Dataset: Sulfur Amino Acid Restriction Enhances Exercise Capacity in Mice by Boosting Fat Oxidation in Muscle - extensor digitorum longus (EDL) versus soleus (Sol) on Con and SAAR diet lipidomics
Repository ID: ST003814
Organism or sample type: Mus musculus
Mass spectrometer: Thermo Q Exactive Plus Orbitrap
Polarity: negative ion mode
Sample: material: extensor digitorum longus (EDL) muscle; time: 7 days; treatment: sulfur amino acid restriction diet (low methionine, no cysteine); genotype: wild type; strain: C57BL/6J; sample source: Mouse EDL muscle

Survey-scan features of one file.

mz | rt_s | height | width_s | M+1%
825.604 | 954 | 3.8e6 | 10 | 61
651.521 | 955 | 7.5e6 | 11 | 43
779.578 | 955 | 1.8e6 | 20 | 44
675.521 | 955 | 1.7e6 | 10 | 42
751.574 | 958 | 2.6e6 | 39 | -
675.667 | 958 | 2.3e6 | 11 | 52
725.536 | 960 | 5.0e6 | 10 | 54
842.673 | 960 | 2.3e6 | 13 | 59
802.576 | 962 | 7.8e6 | 11 | 52
752.578 | 962 | 1.2e6 | 36 | -
859.692 | 964 | 6.7e6 | 14 | 62
868.689 | 964 | 5.6e6 | 11 | 56
701.537 | 964 | 5.4e6 | 10 | 46
493.499 | 964 | 2.5e6 | 15 | 37
844.645 | 964 | 2.2e6 | 13 | 64
677.537 | 965 | 6.1e6 | 11 | 44
772.587 | 965 | 1.3e6 | 13 | 50
707.668 | 967 | 2.2e6 | 13 | 51
848.640 | 968 | 1.4e6 | 13 | 55
873.688 | 968 | 1.4e6 | 6 | -
395.389 | 969 | 1.2e7 | 10 | 27
652.589 | 974 | 9.1e6 | 10 | 46
671.528 | 974 | 2.6e6 | 10 | 39
603.476 | 974 | 2.3e6 | 8 | 38
655.564 | 974 | 2.2e6 | 10 | 40
628.545 | 974 | 1.5e6 | 10 | 53
627.521 | 975 | 1.6e7 | 10 | 39
727.637 | 975 | 1.4e7 | 14 | 51
730.612 | 975 | 2.1e6 | 13 | 50
507.514 | 975 | 1.6e6 | 36 | 37
674.503 | 975 | 1.6e6 | 11 | 42
856.689 | 981 | 1.4e6 | 11 | 56
629.492 | 982 | 1.9e6 | 10 | 44
697.545 | 982 | 1.8e6 | 10 | 45
653.537 | 983 | 2.1e7 | 11 | 43
849.663 | 983 | 1.9e6 | 15 | 58
873.707 | 985 | 1.6e7 | 14 | 55
678.605 | 985 | 2.2e6 | 14 | 44
955.710 | 985 | 1.5e6 | 15 | 52
654.604 | 988 | 2.7e6 | 11 | 43
